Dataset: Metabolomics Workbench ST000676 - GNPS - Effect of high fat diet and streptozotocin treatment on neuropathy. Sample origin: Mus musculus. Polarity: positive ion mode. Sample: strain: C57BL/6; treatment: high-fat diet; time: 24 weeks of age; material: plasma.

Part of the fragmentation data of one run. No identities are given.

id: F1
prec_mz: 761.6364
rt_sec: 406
mz: [125.000, 184.073, 185.076, 759.164]
RelativeIntensity: [6, 100, 43, 13]

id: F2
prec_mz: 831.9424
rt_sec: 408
mz: [184.073, 649.519, 773.513, 810.604, 811.607, 812.611]
RelativeIntensity: [37, 17, 19, 88, 100, 20]

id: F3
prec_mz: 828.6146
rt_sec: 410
mz: [184.073, 185.080, 526.323, 770.592, 772.617, 786.604, 810.607, 811.609, 812.593, 812.632, 828.623]
RelativeIntensity: [20, 3, 2, 2, 1, 3, 25, 33, 9, 14, 100]

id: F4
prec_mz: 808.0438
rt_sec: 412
mz: [184.073, 185.076, 749.517, 786.604, 787.609, 788.611]
RelativeIntensity: [37, 4, 4, 79, 100, 37]

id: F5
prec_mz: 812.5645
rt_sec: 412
mz: [125.000, 184.073, 185.076, 186.078, 810.023]
RelativeIntensity: [7, 100, 54, 28, 15]

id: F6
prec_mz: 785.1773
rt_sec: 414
mz: [184.072, 185.076, 783.574]
RelativeIntensity: [100, 12, 4]

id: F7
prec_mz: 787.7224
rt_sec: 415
mz: [86.097, 125.000, 184.073, 184.857, 185.075, 524.372, 525.376, 785.098]
RelativeIntensity: [5, 11, 100, 8, 39, 5, 7, 29]

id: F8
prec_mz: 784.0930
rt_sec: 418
mz: [184.072, 185.076]
RelativeIntensity: [100, 7]

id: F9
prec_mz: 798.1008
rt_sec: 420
mz: [184.072, 185.076, 608.567, 625.525, 749.507, 750.522, 786.608, 787.609, 788.615, 798.104]
RelativeIntensity: [100, 6, 7, 8, 8, 5, 61, 54, 4, 24]

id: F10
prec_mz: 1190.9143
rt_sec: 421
mz: [184.071, 603.523, 748.633, 760.582, 783.557, 786.604, 787.599, 788.618, 796.592, 808.586, 809.571, 809.598, 810.625, 811.590, 811.623, 812.629, 813.646, 834.590, 834.607, 835.586, 848.612, 1173.757]
RelativeIntensity: [32, 16, 23, 13, 16, 93, 59, 20, 14, 100, 26, 18, 24, 18, 16, 42, 32, 12, 30, 32, 32, 12]

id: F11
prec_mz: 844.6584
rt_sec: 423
mz: [184.073, 786.605]
RelativeIntensity: [27, 100]

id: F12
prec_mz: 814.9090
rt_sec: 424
mz: [124.999, 184.073, 185.075, 186.077, 812.031]
RelativeIntensity: [7, 100, 53, 29, 15]

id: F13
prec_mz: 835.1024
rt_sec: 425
mz: [146.981, 184.073, 629.550, 630.557, 651.536, 652.536, 775.526, 776.534, 812.615, 813.622, 832.952, 835.103]
RelativeIntensity: [11, 42, 17, 11, 94, 64, 100, 79, 5, 6, 4, 38]

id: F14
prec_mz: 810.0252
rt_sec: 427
mz: [184.073, 784.591, 785.588]
RelativeIntensity: [100, 17, 9]

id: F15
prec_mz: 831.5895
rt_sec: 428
mz: [184.073, 185.078, 463.328, 464.340, 465.327, 467.361, 528.340, 648.549, 772.535, 772.562, 772.628, 773.629, 812.654, 813.627, 814.639, 816.616, 824.593, 825.657, 831.600]
RelativeIntensity: [14, 2, 2, 2, 2, 2, 2, 3, 2, 2, 2, 37, 2, 2, 2, 2, 2, 2, 100]

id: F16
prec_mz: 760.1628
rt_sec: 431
mz: [184.073, 185.076]
RelativeIntensity: [100, 7]

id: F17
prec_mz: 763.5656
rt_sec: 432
mz: [124.999, 184.072, 185.075, 761.173]
RelativeIntensity: [6, 100, 48, 16]

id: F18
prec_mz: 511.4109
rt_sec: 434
mz: [161.139, 163.145, 215.182, 222.905, 227.184, 243.210, 293.188, 325.205, 369.352, 476.228]
RelativeIntensity: [4, 4, 5, 5, 6, 7, 14, 6, 100, 7]

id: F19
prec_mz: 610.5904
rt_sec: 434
mz: [59.062, 355.075, 369.353, 534.530, 610.592]
RelativeIntensity: [14, 1, 29, 2, 100]

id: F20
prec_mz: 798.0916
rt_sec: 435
mz: [184.073, 185.076, 788.621, 789.625, 790.627]
RelativeIntensity: [57, 8, 62, 100, 45]

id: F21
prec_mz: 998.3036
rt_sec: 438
mz: [281.049, 297.088, 341.020, 355.068, 371.103, 429.096, 445.117, 445.135, 503.105, 503.131, 519.137, 579.538, 657.611, 720.516, 720.559, 810.577, 810.603, 963.240, 963.263, 963.297, 981.716, 998.299]
RelativeIntensity: [4, 2, 4, 12, 17, 10, 8, 6, 7, 3, 3, 25, 2, 2, 22, 2, 2, 2, 5, 2, 4, 100]

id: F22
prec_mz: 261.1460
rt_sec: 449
mz: [98.976, 99.983, 158.992, 159.033, 201.002, 201.067]
RelativeIntensity: [100, 10, 25, 19, 28, 21]

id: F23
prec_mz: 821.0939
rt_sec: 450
mz: [638.586, 762.576, 821.103]
RelativeIntensity: [47, 100, 7]

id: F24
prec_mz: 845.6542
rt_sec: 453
mz: [184.073, 665.631, 683.638, 758.564, 758.595, 786.567, 787.606, 789.627, 845.661]
RelativeIntensity: [7, 8, 17, 6, 3, 6, 58, 10, 100]

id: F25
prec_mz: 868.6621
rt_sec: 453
mz: [184.073, 685.557, 809.554, 810.607]
RelativeIntensity: [10, 13, 71, 100]

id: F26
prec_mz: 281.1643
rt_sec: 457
mz: [149.023, 150.027, 151.028, 205.086, 206.088, 207.091, 281.166]
RelativeIntensity: [55, 85, 100, 4, 9, 19, 22]

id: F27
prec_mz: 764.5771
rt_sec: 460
mz: [101.106, 102.128, 495.268, 551.326, 579.529, 607.389, 623.554, 623.584, 663.456, 764.576]
RelativeIntensity: [1, 9, 1, 2, 18, 4, 1, 1, 12, 100]

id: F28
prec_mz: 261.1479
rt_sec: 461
mz: [88.111, 98.977, 99.979, 158.993, 160.000, 243.069]
RelativeIntensity: [8, 100, 4, 15, 38, 13]

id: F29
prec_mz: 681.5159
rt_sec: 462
mz: [495.265, 496.269, 551.327, 552.334, 608.395, 664.459]
RelativeIntensity: [6, 12, 4, 17, 28, 100]

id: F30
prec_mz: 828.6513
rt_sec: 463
mz: [184.073, 648.635, 666.646, 769.491, 813.689, 828.658]
RelativeIntensity: [8, 14, 35, 2, 2, 100]

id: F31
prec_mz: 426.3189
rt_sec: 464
mz: [79.056, 86.098, 162.946, 184.069, 222.013, 222.026, 222.051, 240.039, 264.269, 285.697, 404.317, 417.313, 417.335, 426.323]
RelativeIntensity: [1, 1, 17, 3, 1, 2, 2, 2, 20, 1, 1, 15, 2, 100]

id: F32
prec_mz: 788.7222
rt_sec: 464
mz: [184.073, 185.076, 770.662, 786.156]
RelativeIntensity: [100, 31, 14, 8]

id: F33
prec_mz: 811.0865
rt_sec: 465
mz: [184.073, 626.586, 627.590, 750.586, 751.583, 752.589]
RelativeIntensity: [19, 9, 59, 11, 100, 14]

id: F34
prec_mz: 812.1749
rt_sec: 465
mz: [146.981, 184.071, 185.076, 607.572, 626.585, 628.581, 629.551, 629.583, 652.583, 652.629, 653.609, 750.584, 751.576, 752.584, 753.544, 776.585, 777.596, 787.672, 788.680, 809.658, 810.656, 812.169]
RelativeIntensity: [8, 96, 9, 12, 15, 12, 30, 10, 8, 8, 10, 21, 14, 28, 79, 24, 15, 85, 87, 100, 91, 65]

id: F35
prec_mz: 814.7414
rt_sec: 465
mz: [184.073, 185.076, 796.683, 812.094]
RelativeIntensity: [100, 34, 17, 10]

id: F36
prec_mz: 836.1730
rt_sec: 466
mz: [652.602, 653.605, 776.595, 777.599, 836.167]
RelativeIntensity: [44, 52, 66, 100, 10]

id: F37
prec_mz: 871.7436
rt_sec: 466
mz: [184.072, 813.687, 871.740]
RelativeIntensity: [13, 100, 20]

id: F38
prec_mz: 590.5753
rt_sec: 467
mz: [89.060, 133.086, 151.097, 177.111, 195.122, 291.245, 310.310, 377.327, 377.349, 391.340, 391.352, 430.382, 573.408, 590.571]
RelativeIntensity: [1, 3, 2, 1, 19, 1, 2, 2, 1, 3, 1, 1, 3, 100]

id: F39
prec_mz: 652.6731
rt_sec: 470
mz: [59.062, 88.112, 261.112, 282.285, 301.136, 369.336, 370.345, 565.543, 565.567, 565.589, 635.412, 635.446, 652.677]
RelativeIntensity: [2, 16, 5, 1, 2, 1, 2, 1, 7, 2, 1, 2, 100]

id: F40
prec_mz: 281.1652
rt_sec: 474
mz: [149.024, 150.026, 151.028, 205.087, 206.088, 207.091, 281.162]
RelativeIntensity: [55, 85, 100, 5, 7, 20, 23]

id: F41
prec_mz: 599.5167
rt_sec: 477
mz: [59.061, 209.076, 231.096, 320.127, 321.224, 321.247, 369.355, 453.325, 510.414, 564.520, 599.515]
RelativeIntensity: [27, 3, 65, 6, 3, 10, 5, 3, 16, 4, 100]

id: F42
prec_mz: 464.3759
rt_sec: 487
mz: [74.097, 301.149, 405.388, 429.267, 447.094, 447.351, 464.379]
RelativeIntensity: [73, 4, 4, 4, 4, 4, 100]

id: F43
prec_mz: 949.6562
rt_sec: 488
mz: [199.076, 219.173, 255.138, 311.201, 367.262, 602.334, 658.397, 764.425, 764.484, 820.495, 832.600, 876.561, 932.586, 932.622, 949.645]
RelativeIntensity: [1, 16, 6, 5, 2, 2, 1, 4, 1, 9, 1, 10, 3, 8, 100]

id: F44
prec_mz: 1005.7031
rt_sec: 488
mz: [199.074, 219.172, 255.137, 311.200, 367.266, 423.326, 566.334, 658.393, 714.431, 727.547, 764.446, 820.502, 876.560, 932.620, 988.685, 988.772, 1005.712]
RelativeIntensity: [1, 7, 6, 11, 3, 2, 1, 1, 1, 1, 2, 7, 13, 17, 2, 2, 100]

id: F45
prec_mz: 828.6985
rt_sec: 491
mz: [184.073, 645.489, 769.483, 828.690]
RelativeIntensity: [11, 2, 3, 100]

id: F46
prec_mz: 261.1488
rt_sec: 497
mz: [98.976, 99.974, 99.983, 140.003, 158.997, 159.031, 160.036, 160.046, 163.148, 164.951, 173.106, 201.021, 261.148]
RelativeIntensity: [65, 6, 23, 41, 36, 7, 22, 15, 15, 100, 8, 12, 18]

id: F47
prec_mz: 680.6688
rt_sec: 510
mz: [59.062, 264.273, 369.350, 495.264, 551.331, 604.603, 607.388, 662.654, 663.459, 680.669]
RelativeIntensity: [16, 1, 1, 4, 5, 5, 8, 2, 28, 100]

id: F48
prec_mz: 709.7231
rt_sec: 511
mz: [88.112, 264.268, 586.589, 604.602, 622.617, 709.719]
RelativeIntensity: [27, 3, 1, 19, 8, 100]

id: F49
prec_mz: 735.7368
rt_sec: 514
mz: [88.112, 264.269, 367.244, 630.621, 648.636, 735.737]
RelativeIntensity: [20, 2, 1, 15, 6, 100]

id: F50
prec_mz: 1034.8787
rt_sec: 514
mz: [413.269, 644.597, 1034.868]
RelativeIntensity: [12, 100, 84]

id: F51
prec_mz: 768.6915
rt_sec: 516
mz: [88.113, 282.279, 389.312, 579.544, 627.531, 750.531, 766.198, 766.256, 768.690]
RelativeIntensity: [15, 4, 3, 1, 4, 1, 1, 1, 100]

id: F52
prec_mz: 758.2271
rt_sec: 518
mz: [147.065, 184.072, 207.033, 221.084, 281.052, 326.968, 341.019, 355.072, 369.350, 415.040, 429.090, 503.108, 758.224]
RelativeIntensity: [1, 12, 1, 3, 10, 1, 4, 3, 1, 4, 7, 9, 100]

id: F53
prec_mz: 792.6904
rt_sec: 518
mz: [88.112, 184.074, 310.310, 369.355, 385.274, 491.370, 493.384, 495.400, 519.405, 603.535, 607.579, 641.553, 774.537, 775.558, 775.631, 792.685]
RelativeIntensity: [10, 1, 11, 1, 7, 2, 3, 1, 1, 2, 2, 1, 1, 1, 1, 100]

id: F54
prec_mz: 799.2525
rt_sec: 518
mz: [59.064, 149.023, 150.026, 167.037, 279.161, 280.166, 391.286, 392.288, 409.222, 521.493, 698.562, 737.456, 799.250]
RelativeIntensity: [5, 15, 4, 5, 5, 5, 49, 42, 2, 4, 3, 3, 100]

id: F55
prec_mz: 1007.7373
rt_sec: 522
mz: [282.279, 310.312, 583.514, 611.542, 722.515, 727.569, 728.572, 729.579, 750.554, 990.792, 1007.737]
RelativeIntensity: [17, 7, 4, 11, 4, 1, 6, 12, 2, 37, 100]

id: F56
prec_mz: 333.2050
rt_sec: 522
mz: [91.052, 99.082, 131.092, 147.083, 165.098, 167.089, 189.124, 197.096, 199.104, 199.115, 201.090, 203.145, 205.130, 231.139, 254.990, 269.200, 287.207, 297.187, 315.187, 315.204, 316.245, 333.208]
RelativeIntensity: [4, 4, 4, 8, 7, 4, 5, 5, 4, 6, 5, 4, 4, 4, 4, 5, 4, 14, 14, 28, 5, 100]

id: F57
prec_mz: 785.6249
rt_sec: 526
mz: [59.061, 184.073, 185.076, 310.311, 359.215, 361.276, 681.585, 698.549, 703.564, 725.577, 727.566, 768.551]
RelativeIntensity: [9, 25, 5, 7, 4, 6, 4, 12, 100, 7, 97, 15]

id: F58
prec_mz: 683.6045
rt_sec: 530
mz: [151.074, 165.090, 177.088, 191.108, 203.104, 203.118, 205.119, 217.124, 231.134, 369.352, 384.323, 425.997, 427.356, 445.367, 459.337, 522.476, 550.495, 554.308, 647.658, 665.667, 666.469, 681.431]
RelativeIntensity: [5, 18, 8, 5, 8, 7, 7, 6, 7, 5, 8, 6, 100, 63, 8, 5, 5, 5, 6, 30, 10, 6]

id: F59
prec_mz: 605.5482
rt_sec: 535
mz: [271.210, 279.114, 335.176, 545.466, 603.635, 605.550]
RelativeIntensity: [1, 3, 2, 2, 1, 100]

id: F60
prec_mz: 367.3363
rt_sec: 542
mz: [88.113, 89.116, 367.337]
RelativeIntensity: [100, 34, 6]

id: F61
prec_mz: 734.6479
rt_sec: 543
mz: [88.112, 184.073, 356.978, 369.357, 383.369, 384.994, 409.324, 435.347, 437.367, 601.515, 609.258, 616.179, 617.185, 674.232, 699.573, 716.719, 717.578, 717.612, 732.337, 734.644]
RelativeIntensity: [11, 4, 1, 1, 2, 1, 1, 1, 2, 2, 1, 8, 1, 3, 1, 1, 1, 1, 1, 100]

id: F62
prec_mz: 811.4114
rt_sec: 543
mz: [184.073, 185.075, 709.384, 811.410]
RelativeIntensity: [13, 2, 24, 100]

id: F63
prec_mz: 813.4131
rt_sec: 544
mz: [184.073, 709.377, 710.390, 711.381, 813.408]
RelativeIntensity: [6, 2, 2, 24, 100]
